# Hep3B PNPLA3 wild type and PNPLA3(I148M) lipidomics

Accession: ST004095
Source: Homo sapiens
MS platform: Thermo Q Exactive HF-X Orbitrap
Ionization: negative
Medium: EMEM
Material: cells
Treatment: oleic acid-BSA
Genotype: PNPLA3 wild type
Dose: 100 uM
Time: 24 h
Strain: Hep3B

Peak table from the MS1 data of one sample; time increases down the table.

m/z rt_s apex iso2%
455.4107 1400 9.9e4 -
248.8881 1400 9.9e4 -
635.6349 1400 8.5e4 -
649.6507 1400 8.3e4 -
511.4733 1400 7.2e4 -
663.6662 1400 7.1e4 -
804.5763 1400 7.1e4 -
587.4714 1400 6.4e4 -
742.9228 1400 5.9e4 -
792.8605 1400 5.9e4 -
308.9161 1400 5.1e4 -
250.1090 1400 4.8e4 -
705.7136 1400 4.4e4 -
528.9308 1400 4.2e4 -
509.4938 1401 3.1e5 11
495.4785 1401 3.1e5 -
425.4001 1401 2.6e5 -
523.5095 1401 2.5e5 -
537.5253 1401 2.5e5 -
397.3686 1401 2.2e5 -
551.5411 1401 2.0e5 -
241.9961 1401 1.9e5 -
565.5566 1401 1.7e5 -
483.4419 1401 1.5e5 -
579.5724 1401 1.4e5 -
727.6005 1401 1.4e5 -
593.5882 1401 1.3e5 -
581.5280 1401 1.2e5 -
621.6191 1401 1.2e5 -
607.6036 1401 1.1e5 -
249.0352 1401 9.9e4 -
677.6825 1401 8.8e4 -
242.9945 1401 8.7e4 -
383.3532 1401 8.6e4 -
567.5367 1401 7.8e4 -
248.8912 1401 7.7e4 -
498.1534 1401 7.7e4 -
539.5050 1401 7.4e4 -
789.8067 1401 6.0e4 -
296.8927 1401 5.6e4 -
664.6699 1401 5.4e4 -
277.1446 1401 5.3e4 -
493.4627 1401 4.7e4 -
297.0591 1401 4.4e4 -
497.4579 1401 4.4e4 -
782.8321 1401 4.3e4 -
248.9725 1402 4.0e5 -
702.5875 1402 1.8e5 -
411.3845 1402 1.5e5 -
531.4085 1402 7.8e4 -
571.4764 1402 5.5e4 -
640.9114 1402 5.5e4 -
686.5916 1402 5.3e4 -
775.7913 1402 5.0e4 -
280.8983 1402 4.8e4 -
713.6204 1403 2.0e5 -
659.4540 1403 4.7e4 -
744.5990 1404 1.1e5 -
1012.8744 1405 8.8e4 -
216.9806 1405 5.3e4 -
486.4229 1408 5.1e4 -
716.6162 1409 4.6e4 -
214.3708 1414 6.5e4 -
525.4707 1416 4.5e4 -
1007.8974 1419 5.0e4 -
249.0349 1419 4.3e4 -
569.5151 1420 8.8e4 -
248.8907 1420 4.4e4 -
717.6115 1422 4.4e4 -
727.6484 1423 8.3e4 -
1008.9012 1425 4.2e4 -
845.5977 1426 5.1e4 -
244.9005 1428 1.3e5 -
723.6860 1428 5.8e4 -
795.6352 1429 4.3e4 -
640.5953 1431 7.2e4 -
721.5860 1431 5.1e4 -
227.9815 1432 6.3e4 -
329.2333 1432 4.5e4 -
214.3708 1436 6.4e4 -
584.5340 1437 1.2e5 -
639.5942 1438 1.4e5 -
485.4198 1438 1.2e5 -
541.4846 1438 8.9e4 -
748.6191 1438 7.9e4 -
773.6417 1438 5.8e4 -
555.4990 1439 3.7e5 -
637.5904 1439 4.8e4 -
711.6541 1439 4.6e4 -
611.5626 1440 1.8e5 -
457.3883 1440 7.5e4 -
204.0410 1440 4.2e4 -
709.6465 1441 2.8e5 -
731.6224 1441 2.6e5 -
214.3663 1441 6.4e4 -
248.9482 1441 5.3e4 -
369.3374 1441 5.2e4 -
412.3878 1441 4.8e4 -
499.4356 1442 3.1e5 -
583.5310 1442 2.7e5 -
743.5954 1442 1.9e5 -
714.6238 1442 1.0e5 -
757.6465 1442 1.0e5 -
248.9450 1442 7.4e4 -
610.5618 1442 6.4e4 -
248.8876 1442 6.1e4 -
681.6153 1442 5.4e4 -
668.6266 1442 5.3e4 -
703.5906 1442 5.1e4 -
265.1478 1442 5.1e4 -
514.4544 1442 4.7e4 -
621.4751 1442 4.5e4 -
701.5842 1443 3.2e5 -
398.3720 1443 5.0e4 -
557.5027 1443 4.8e4 -
1027.8663 1444 3.3e5 -
471.4040 1444 8.1e4 -
742.6320 1445 8.9e4 -
569.4945 1446 4.2e4 -
763.6045 1448 1.3e5 -
696.6580 1448 4.5e4 -
497.4395 1449 4.7e4 -
1017.8371 1449 4.7e4 -
769.5703 1451 1.4e5 -
751.7170 1451 4.7e4 -
629.4431 1452 6.0e4 -
782.6111 1452 4.4e4 -
723.6265 1452 4.3e4 -
799.6095 1455 1.3e5 -
747.6167 1455 3.4e5 -
811.5819 1455 1.0e5 -
1079.8580 1455 5.2e4 -
816.6071 1455 4.4e4 -
462.3226 1456 6.8e4 -
248.8861 1457 4.9e4 -
513.4519 1458 1.0e5 -
685.5885 1458 7.1e4 -
500.4388 1460 1.2e5 -
473.2824 1460 5.8e4 -
528.4701 1461 1.9e5 -
214.3686 1461 7.7e4 -
249.0346 1461 5.2e4 -
248.8906 1461 4.6e4 -
214.3715 1462 6.9e4 -
735.5820 1464 3.2e5 40
696.6579 1465 5.1e4 -
677.5435 1465 5.1e4 -
758.6499 1466 5.5e4 -
249.0307 1466 4.9e4 -
812.5854 1467 5.6e4 -
841.6270 1467 4.3e4 -
778.6375 1469 6.5e4 -
1096.8566 1470 9.1e4 -
720.5901 1470 7.5e4 -
825.6326 1471 4.5e4 -
840.6213 1475 6.1e4 -
860.5905 1475 2.2e5 -
815.6042 1477 1.8e5 -
719.5868 1477 1.5e5 -
715.6131 1477 9.9e4 -
839.6187 1477 9.5e4 -
795.5876 1477 5.9e4 -
713.5374 1477 5.0e4 -
273.9805 1477 4.5e4 -
859.5877 1478 3.5e5 -
861.5920 1480 9.0e4 -
213.9105 1480 5.1e4 -
764.6078 1482 4.7e4 -
248.8864 1482 4.5e4 -
738.5825 1484 7.6e4 -
781.6077 1486 6.5e4 -
793.6293 1490 3.0e5 -
657.4746 1490 8.0e4 -
685.5058 1492 6.2e4 -
762.6009 1495 2.8e5 -
777.6340 1496 1.4e5 -
1095.8532 1496 1.3e5 -
794.6326 1498 1.7e5 -
667.6251 1498 9.5e4 -
299.9190 1499 2.7e5 -
843.5927 1501 2.2e5 -
236.9300 1501 3.1e5 -
656.8855 1501 2.9e5 -
204.9399 1501 2.3e5 -
233.9303 1501 2.1e5 -
234.9292 1501 2.0e5 -
230.9314 1501 1.8e5 -
202.9392 1501 1.7e5 -
724.8732 1501 1.7e5 -
206.9420 1501 1.3e5 -
232.9301 1501 1.2e5 -
792.8609 1501 9.0e4 -
435.8940 1501 8.9e4 -
203.9405 1501 8.5e4 -
860.8481 1501 7.6e4 -
808.8351 1501 6.3e4 -
506.9815 1501 4.6e4 -
303.9134 1501 4.4e4 -
400.9092 1502 3.3e5 -
468.8965 1502 3.1e5 -
536.8841 1502 2.7e5 -
604.8717 1502 2.0e5 -
582.8799 1502 1.6e5 -
672.8596 1502 1.5e5 -
650.8673 1502 1.3e5 -
288.1399 1502 1.2e5 -
740.8476 1502 1.1e5 -
634.8908 1502 1.0e5 -
718.8551 1502 9.4e4 -
371.9009 1502 6.1e4 -
702.8779 1502 5.8e4 -
786.8425 1502 5.4e4 -
390.8704 1502 5.4e4 -
688.8340 1502 5.2e4 -
876.8206 1502 4.8e4 -
770.8665 1502 4.6e4 -
439.8884 1502 4.5e4 -
264.9344 1503 4.2e5 -
202.9285 1503 3.4e5 -
446.9054 1503 3.1e5 -
514.8927 1503 2.6e5 -
430.9282 1503 2.5e5 16
498.9159 1503 1.8e5 15
367.9065 1503 1.6e5 -
566.9036 1503 1.3e5 23
394.8922 1503 9.8e4 -
530.8667 1503 8.3e4 -
336.9416 1503 8.1e4 -
328.9034 1503 7.7e4 -
462.8793 1503 7.5e4 -
598.8546 1503 7.4e4 -
396.8911 1503 6.4e4 -
484.8707 1503 6.4e4 -
404.9298 1503 6.3e4 -
326.9048 1503 6.0e4 -
274.0880 1503 5.8e4 -
576.8629 1503 5.6e4 -
560.8860 1503 5.3e4 -
666.8431 1503 5.1e4 -
620.8460 1503 5.0e4 -
472.9163 1503 5.0e4 -
540.9044 1503 4.3e4 -
288.9366 1504 2.5e5 15
272.9591 1504 1.2e5 32
362.8756 1504 1.0e5 -
356.9240 1504 9.8e4 -
424.9112 1504 9.6e4 -
268.9542 1504 7.5e4 -
492.8989 1504 7.5e4 -
216.9807 1504 5.9e4 -
408.9338 1504 5.8e4 -
340.9463 1504 5.7e4 -
258.9173 1504 4.7e4 -
203.9284 1504 4.3e4 -
260.9163 1505 7.6e4 -
222.8779 1509 3.7e5 -
219.8783 1509 2.6e5 -
220.8771 1509 2.4e5 -
224.8799 1509 1.7e5 -
221.8785 1509 1.5e5 -
218.8776 1509 1.3e5 -
440.8887 1509 5.6e4 -
647.4660 1509 4.2e4 -
249.9780 1510 2.7e5 -
203.0597 1510 2.3e5 -
216.8793 1510 2.1e5 -
804.5765 1510 1.3e5 12
225.8970 1510 1.0e5 -
352.8537 1510 8.6e4 -
673.4817 1510 6.5e4 -
830.5920 1510 5.3e4 -
256.8739 1510 5.2e4 -
372.9015 1511 1.1e5 -
217.1121 1511 7.2e4 -
322.8867 1512 8.9e4 -
214.8790 1513 9.7e4 -
212.8947 1513 6.1e4 -
570.8467 1513 4.8e4 -
232.7636 1514 2.3e5 -
234.7612 1514 1.6e5 -
230.7660 1514 1.3e5 -
434.8718 1514 7.1e4 -
236.7587 1514 5.4e4 -
502.8595 1516 5.2e4 -
256.9550 1517 6.7e4 -
230.9556 1517 4.4e4 -
242.9943 1520 6.6e4 -
233.9302 1574 1.8e5 -
207.9307 1574 1.6e5 -
232.9309 1574 1.4e5 -
299.9191 1574 1.3e5 -
390.8704 1574 1.2e5 -
303.9135 1574 1.0e5 -
285.9085 1574 8.0e4 -
214.3717 1574 7.8e4 -
229.9371 1574 7.7e4 -
362.8755 1574 5.7e4 -
288.9002 1574 5.1e4 -
235.0845 1574 4.7e4 -
804.5764 1575 7.2e4 -
804.5766 1587 1.5e5 12
830.5925 1587 8.8e4 19
214.3749 1629 1.0e5 -
232.9309 1697 4.3e5 -
233.9300 1697 3.8e5 -
207.9307 1697 3.6e5 -
229.9369 1697 2.3e5 -
299.9189 1697 1.6e5 -
362.8753 1697 1.4e5 -
303.9132 1697 1.4e5 -
265.1480 1697 7.1e4 -
209.9265 1697 6.3e4 -
222.8778 1697 6.3e4 -
203.9362 1697 5.3e4 -
245.9834 1697 5.2e4 -
220.8772 1697 5.1e4 -
804.5768 1697 5.0e4 -
235.0846 1697 4.6e4 -
247.9826 1697 4.4e4 -
216.8792 1697 4.4e4 -
219.8782 1697 4.3e4 -
